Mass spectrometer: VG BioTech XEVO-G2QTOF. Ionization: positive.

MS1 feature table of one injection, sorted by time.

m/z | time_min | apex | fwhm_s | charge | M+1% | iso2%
143.964 | 14.66 | 1.7e2 | 3 | - | - | -
136.954 | 14.67 | 1.7e2 | 2 | - | - | -
182.958 | 14.67 | 1.4e2 | 3 | - | - | -
161.973 | 14.67 | 1.2e2 | 2 | - | - | -
158.001 | 14.68 | 1.5e2 | 2 | - | - | -
159.969 | 14.68 | 3.6e2 | 5 | - | - | -
169.978 | 14.69 | 1.6e2 | 1 | - | - | -
202.950 | 14.69 | 1.2e2 | 3 | - | - | -
187.958 | 14.70 | 1.3e2 | 4 | - | - | -
142.961 | 14.71 | 3.4e2 | 9 | - | - | -
186.986 | 14.71 | 1.2e2 | 2 | - | - | -
107.954 | 14.71 | 1.2e2 | 3 | - | - | -
161.969 | 14.72 | 2.0e2 | 6 | - | - | -
154.967 | 14.73 | 1.3e2 | 5 | - | - | -
148.975 | 14.73 | 1.3e2 | 2 | - | - | -
131.971 | 14.73 | 1.3e2 | 5 | - | - | -
117.931 | 14.74 | 2.5e2 | 2 | - | - | -
112.954 | 14.76 | 1.1e2 | 4 | - | - | -
182.962 | 14.77 | 2.1e2 | 3 | - | - | -
139.961 | 14.78 | 2.8e2 | 3 | - | - | -
258.885 | 14.78 | 1.6e2 | 2 | - | - | -
182.990 | 14.80 | 1.6e2 | 6 | - | - | -
149.930 | 14.80 | 1.2e2 | 1 | - | - | -
223.065 | 14.80 | 1.2e2 | 2 | - | - | -
96.959 | 14.80 | 2.1e2 | 2 | - | - | -
136.956 | 14.80 | 1.2e2 | 2 | - | - | -
143.962 | 14.81 | 3.0e2 | 3 | - | - | -
164.945 | 14.81 | 1.1e2 | 2 | - | - | -
146.937 | 14.82 | 2.2e2 | 2 | - | - | -
182.960 | 14.84 | 1.2e2 | 4 | - | - | -
147.929 | 14.85 | 1.1e2 | 3 | - | - | -
281.050 | 14.85 | 1.1e2 | 2 | - | - | -
184.986 | 14.87 | 2.5e2 | 8 | - | - | -
258.886 | 14.87 | 1.7e2 | 5 | - | - | -
145.925 | 14.87 | 1.7e2 | 4 | - | - | -
171.992 | 14.87 | 1.3e2 | 4 | - | - | -
107.950 | 14.89 | 3.8e2 | 4 | - | - | -
146.936 | 14.89 | 2.9e2 | 4 | - | - | -
136.953 | 14.89 | 1.6e2 | 5 | - | - | -
118.944 | 14.89 | 3.8e2 | 5 | - | - | -
156.968 | 14.89 | 2.0e2 | 3 | - | - | -
161.969 | 14.89 | 1.3e2 | 4 | - | - | -
128.971 | 14.92 | 1.2e2 | 3 | - | - | -
143.955 | 14.92 | 2.6e2 | 4 | - | - | -
117.930 | 14.92 | 1.3e2 | 4 | - | - | -
142.962 | 14.93 | 2.9e2 | 4 | - | - | -
156.966 | 14.95 | 1.4e2 | 2 | - | - | -
145.926 | 14.96 | 1.7e2 | 2 | - | - | -
89.939 | 14.98 | 1.4e2 | 1 | - | - | -
169.983 | 14.98 | 1.3e2 | 3 | - | - | -
131.971 | 14.98 | 1.5e2 | 2 | - | - | -
